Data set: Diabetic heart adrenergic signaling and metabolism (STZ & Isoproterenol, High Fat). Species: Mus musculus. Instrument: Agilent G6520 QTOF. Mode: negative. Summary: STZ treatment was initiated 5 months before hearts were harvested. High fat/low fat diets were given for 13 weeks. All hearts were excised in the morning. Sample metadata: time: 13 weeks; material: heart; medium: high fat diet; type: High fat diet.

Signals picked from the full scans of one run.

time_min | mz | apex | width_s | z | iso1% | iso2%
2.68 | 850.477 | 8.2e2 | 9 | - | - | -
2.70 | 258.908 | 1.1e3 | 21 | - | - | -
2.70 | 159.095 | 1.0e3 | 14 | - | - | -
2.70 | 380.959 | 8.8e2 | 18 | - | - | -
2.72 | 112.042 | 2.2e3 | 18 | - | - | -
2.72 | 248.959 | 1.1e3 | 17 | - | - | -
2.73 | 159.092 | 1.1e3 | 18 | - | - | -
2.75 | 265.029 | 2.1e3 | 29 | - | - | -
2.75 | 168.971 | 1.6e3 | 19 | - | - | -
2.75 | 826.470 | 1.6e3 | 21 | - | - | -
2.75 | 810.475 | 1.3e3 | 15 | - | - | -
2.75 | 854.488 | 1.3e3 | 15 | 1 | 53 | -
2.75 | 514.272 | 1.2e3 | 10 | - | - | -
2.75 | 856.506 | 1.0e3 | 27 | - | - | -
2.77 | 824.501 | 1.7e3 | 11 | - | - | -
2.77 | 836.489 | 1.4e3 | 14 | - | - | -
2.77 | 358.964 | 1.1e3 | 12 | - | - | -
2.77 | 248.961 | 1.0e3 | 52 | - | - | -
2.78 | 301.006 | 3.0e3 | 19 | - | - | -
2.78 | 495.099 | 1.7e3 | 12 | - | - | -
2.78 | 302.050 | 1.4e3 | 30 | - | - | -
2.78 | 223.073 | 1.1e3 | 15 | - | - | -
2.78 | 283.095 | 9.2e2 | 8 | - | - | -
2.80 | 200.045 | 2.9e3 | 26 | - | - | -
2.80 | 152.027 | 1.5e3 | 23 | - | - | -
2.80 | 322.981 | 1.4e3 | 18 | - | - | -
2.80 | 794.499 | 1.1e3 | 25 | - | - | -
2.80 | 820.533 | 9.6e2 | 10 | - | - | -
2.82 | 324.978 | 1.4e3 | 10 | - | - | -
2.82 | 796.514 | 1.1e3 | 37 | - | - | -
2.83 | 886.521 | 1.1e3 | 19 | 1 | 65 | -
2.83 | 494.101 | 8.1e2 | 12 | - | - | -
2.85 | 277.111 | 8.9e2 | 13 | - | - | -
2.87 | 640.170 | 1.7e3 | 12 | - | - | -
2.87 | 642.173 | 1.5e3 | 11 | - | - | -
2.87 | 289.127 | 1.4e3 | 24 | - | - | -
2.87 | 326.093 | 1.2e3 | 23 | - | - | -
2.87 | 586.234 | 1.2e3 | 14 | 1 | 32 | -
2.87 | 391.267 | 1.0e3 | 5 | - | - | -
2.87 | 208.062 | 8.5e2 | 21 | - | - | -
2.88 | 546.238 | 3.2e3 | 11 | 1 | 31 | -
2.88 | 1071.507 | 2.8e3 | 8 | 1 | 57 | 36
2.88 | 329.233 | 2.2e3 | 11 | 1 | 35 | -
2.88 | 600.198 | 2.2e3 | 11 | 1 | 38 | -
2.88 | 606.254 | 1.3e3 | 10 | - | - | -
2.88 | 862.489 | 1.1e3 | 12 | - | - | -
2.90 | 598.187 | 2.5e3 | 15 | - | - | -
2.90 | 214.036 | 1.3e3 | 9 | - | - | -
2.90 | 768.314 | 8.1e2 | 13 | - | - | -
2.92 | 522.242 | 3.6e3 | 16 | 1 | 43 | -
2.92 | 560.217 | 3.1e3 | 10 | 1 | 37 | -
2.92 | 968.458 | 1.8e3 | 8 | 1 | 64 | 42
2.92 | 309.132 | 1.2e3 | 6 | - | - | -
2.92 | 665.271 | 9.3e2 | 9 | - | - | -
2.93 | 1025.526 | 4.4e3 | 10 | 1 | 64 | 50
2.93 | 460.263 | 4.1e3 | 11 | 1 | 29 | -
2.93 | 578.228 | 2.0e3 | 8 | - | - | -
2.93 | 946.475 | 1.3e3 | 8 | 1 | 60 | -
2.93 | 987.547 | 1.0e3 | 8 | 1 | 61 | -
2.93 | 82.024 | 8.0e2 | 18 | - | - | -
2.95 | 504.286 | 3.4e3 | 13 | 1 | 31 | -
2.95 | 250.133 | 1.8e3 | 7 | - | - | -
2.95 | 179.170 | 1.5e3 | 11 | - | - | -
2.95 | 865.418 | 1.4e3 | 6 | 1 | 49 | -
2.95 | 1047.521 | 1.3e3 | 10 | - | - | -
2.95 | 963.550 | 9.7e2 | 5 | - | - | -
2.95 | 922.473 | 8.7e2 | 7 | - | - | -
2.95 | 778.523 | 8.6e2 | 30 | - | - | -
2.95 | 576.194 | 8.2e2 | 9 | - | - | -
2.97 | 1003.543 | 3.0e3 | 9 | 1 | 51 | -
2.97 | 1005.557 | 2.9e3 | 10 | 1 | 63 | 36
2.97 | 300.185 | 2.9e3 | 9 | 1 | 23 | -
2.97 | 1001.526 | 2.4e3 | 10 | 1 | 56 | -
2.97 | 520.236 | 1.4e3 | 19 | - | - | -
2.97 | 1023.515 | 1.2e3 | 10 | 1 | 41 | -
2.97 | 574.189 | 9.1e2 | 15 | - | - | -
2.98 | 979.541 | 1.7e3 | 10 | - | - | -
2.98 | 977.526 | 1.6e3 | 9 | 1 | 51 | -
2.98 | 351.203 | 1.4e3 | 10 | - | - | -
2.98 | 759.533 | 1.3e3 | 18 | 1 | 57 | -
2.98 | 523.249 | 1.1e3 | 7 | - | - | -
2.98 | 146.019 | 9.7e2 | 82 | - | - | -
3.00 | 196.027 | 3.8e3 | 17 | - | - | -
3.00 | 321.194 | 3.2e3 | 8 | 1 | 22 | -
3.00 | 506.301 | 2.0e3 | 15 | 1 | 29 | -
3.00 | 559.217 | 1.7e3 | 13 | - | - | -
3.00 | 395.233 | 1.4e3 | 4 | - | - | -
3.00 | 298.171 | 1.2e3 | 11 | - | - | -
3.00 | 495.110 | 1.1e3 | 6 | - | - | -
3.00 | 439.261 | 1.0e3 | 9 | - | - | -
3.00 | 943.579 | 9.7e2 | 11 | - | - | -
3.02 | 307.180 | 2.7e3 | 8 | - | - | -
3.02 | 534.217 | 2.3e3 | 13 | 1 | 39 | -
3.02 | 981.555 | 2.2e3 | 10 | 1 | 55 | 52
3.02 | 168.976 | 2.1e3 | 10 | - | - | -
3.02 | 177.154 | 1.3e3 | 9 | - | - | -
3.02 | 937.536 | 1.0e3 | 11 | - | - | -
3.02 | 176.035 | 9.9e2 | 35 | - | - | -
3.02 | 486.271 | 9.6e2 | 18 | - | - | -
3.02 | 953.523 | 8.7e2 | 9 | 1 | 68 | -
3.02 | 958.562 | 8.5e2 | 9 | - | - | -
3.02 | 218.974 | 8.4e2 | 6 | - | - | -
3.03 | 337.190 | 3.8e3 | 8 | - | - | -
3.03 | 381.218 | 3.0e3 | 9 | 1 | 32 | -
3.03 | 961.588 | 2.6e3 | 7 | 1 | 51 | -
3.03 | 959.571 | 2.2e3 | 9 | 1 | 61 | -
3.03 | 498.241 | 1.5e3 | 15 | - | - | -
3.03 | 917.562 | 1.3e3 | 8 | 1 | 48 | -
3.03 | 552.202 | 1.2e3 | 14 | - | - | -
3.03 | 558.303 | 1.2e3 | 24 | - | - | -
3.03 | 458.247 | 1.1e3 | 13 | - | - | -
3.03 | 380.956 | 8.8e2 | 7 | - | - | -
3.03 | 513.279 | 8.2e2 | 8 | - | - | -
3.05 | 241.060 | 3.4e3 | 11 | - | - | -
3.05 | 494.224 | 1.9e3 | 16 | - | - | -
3.05 | 367.211 | 1.9e3 | 12 | - | - | -
3.05 | 529.283 | 1.4e3 | 9 | - | - | -
3.05 | 955.540 | 1.2e3 | 12 | - | - | -
3.05 | 724.351 | 1.2e3 | 13 | - | - | -
3.05 | 469.265 | 1.1e3 | 6 | - | - | -
3.05 | 435.195 | 1.1e3 | 10 | - | - | -
3.05 | 455.250 | 9.1e2 | 11 | - | - | -
3.05 | 518.245 | 9.0e2 | 11 | - | - | -
3.05 | 407.141 | 8.1e2 | 15 | - | - | -
3.07 | 438.273 | 2.4e3 | 17 | - | - | -
3.07 | 323.175 | 1.8e3 | 7 | - | - | -
3.07 | 957.557 | 1.6e3 | 9 | - | - | -
3.07 | 494.294 | 1.4e3 | 7 | - | - | -
3.07 | 435.189 | 1.2e3 | 9 | - | - | -
3.07 | 411.225 | 9.2e2 | 10 | - | - | -
3.08 | 510.213 | 3.4e3 | 15 | 1 | 36 | 46
3.08 | 933.559 | 1.3e3 | 11 | 1 | 56 | -
3.08 | 596.199 | 1.0e3 | 17 | - | - | -
3.10 | 318.967 | 2.2e3 | 7 | - | - | -
3.10 | 658.551 | 1.7e3 | 12 | - | - | -
3.10 | 554.220 | 1.6e3 | 17 | - | - | -
3.10 | 824.523 | 1.4e3 | 16 | - | - | -
3.10 | 778.499 | 9.9e2 | 10 | - | - | -
3.10 | 991.923 | 8.8e2 | 22 | - | - | -
3.10 | 377.218 | 8.2e2 | 7 | - | - | -
3.12 | 397.209 | 3.2e3 | 9 | 1 | 24 | -
3.12 | 441.232 | 1.9e3 | 10 | 1 | 35 | -
3.12 | 848.564 | 1.7e3 | 55 | - | - | -
3.12 | 485.261 | 1.2e3 | 15 | - | - | -
3.12 | 176.034 | 1.2e3 | 58 | - | - | -
3.12 | 143.038 | 1.0e3 | 21 | - | - | -
3.12 | 330.961 | 8.7e2 | 10 | - | - | -
3.12 | 274.170 | 8.6e2 | 10 | - | - | -
3.12 | 641.523 | 8.3e2 | 10 | - | - | -
3.13 | 213.113 | 3.2e3 | 29 | - | - | -
3.13 | 635.185 | 1.5e3 | 44 | - | - | -
3.13 | 815.484 | 1.0e3 | 9 | - | - | -
3.15 | 509.198 | 1.8e3 | 9 | - | - | -
3.15 | 269.042 | 1.3e3 | 15 | - | - | -
3.15 | 426.952 | 1.1e3 | 8 | - | - | -
3.17 | 912.536 | 1.8e3 | 23 | 1 | 66 | 87
3.17 | 492.321 | 1.2e3 | 14 | 1 | 42 | -
3.17 | 1186.107 | 1.1e3 | 8 | - | - | -
3.17 | 788.483 | 9.6e2 | 6 | - | - | -
3.17 | 289.047 | 9.3e2 | 52 | - | - | -
3.18 | 349.189 | 2.9e3 | 9 | 1 | 26 | -
3.18 | 223.073 | 1.5e3 | 40 | - | - | -
3.18 | 583.244 | 1.5e3 | 7 | - | - | -
3.18 | 778.511 | 1.3e3 | 5 | - | - | -
3.18 | 60.989 | 1.3e3 | 32 | - | - | -
3.18 | 431.090 | 1.0e3 | 16 | - | - | -
3.18 | 479.161 | 9.2e2 | 8 | - | - | -
3.18 | 806.510 | 8.7e2 | 10 | - | - | -
3.20 | 839.501 | 2.2e3 | 30 | - | - | -
3.20 | 849.561 | 1.0e3 | 28 | - | - | -
3.20 | 446.353 | 8.3e2 | 16 | - | - | -
3.22 | 168.056 | 2.6e3 | 31 | - | - | -
3.23 | 268.969 | 3.1e3 | 8 | - | - | -
3.23 | 569.231 | 2.2e3 | 9 | 1 | 34 | -
3.23 | 812.498 | 1.3e3 | 29 | - | - | -
3.23 | 636.187 | 8.0e2 | 37 | - | - | -
3.25 | 287.147 | 4.1e3 | 42 | - | - | -
3.25 | 263.103 | 2.3e3 | 27 | - | - | -
3.25 | 289.126 | 2.2e3 | 32 | - | - | -
3.25 | 383.124 | 1.5e3 | 9 | - | - | -
3.25 | 208.059 | 9.7e2 | 52 | - | - | -
3.25 | 723.492 | 8.4e2 | 25 | 1 | 63 | 52
3.27 | 863.527 | 1.6e3 | 46 | - | - | -
3.27 | 747.533 | 9.2e2 | 22 | - | - | -
3.27 | 157.114 | 8.4e2 | 6 | - | - | -
3.28 | 555.218 | 1.2e3 | 14 | - | - | -
3.28 | 184.006 | 1.1e3 | 15 | - | - | -
3.30 | 838.506 | 3.9e3 | 43 | - | - | -
3.32 | 183.002 | 4.3e3 | 15 | - | - | -
3.33 | 110.028 | 2.3e3 | 35 | - | - | -
3.33 | 369.110 | 1.7e3 | 12 | - | - | -
3.33 | 116.956 | 9.7e2 | 8 | - | - | -
3.33 | 288.151 | 8.6e2 | 25 | - | - | -
3.33 | 780.514 | 8.1e2 | 7 | - | - | -
3.35 | 143.035 | 1.6e3 | 19 | - | - | -
3.35 | 658.547 | 1.6e3 | 37 | - | - | -
3.35 | 418.281 | 1.1e3 | 9 | - | - | -
3.35 | 684.563 | 9.0e2 | 32 | - | - | -
3.35 | 107.029 | 8.2e2 | 31 | - | - | -
3.36 | 862.524 | 2.8e3 | 46 | - | - | -
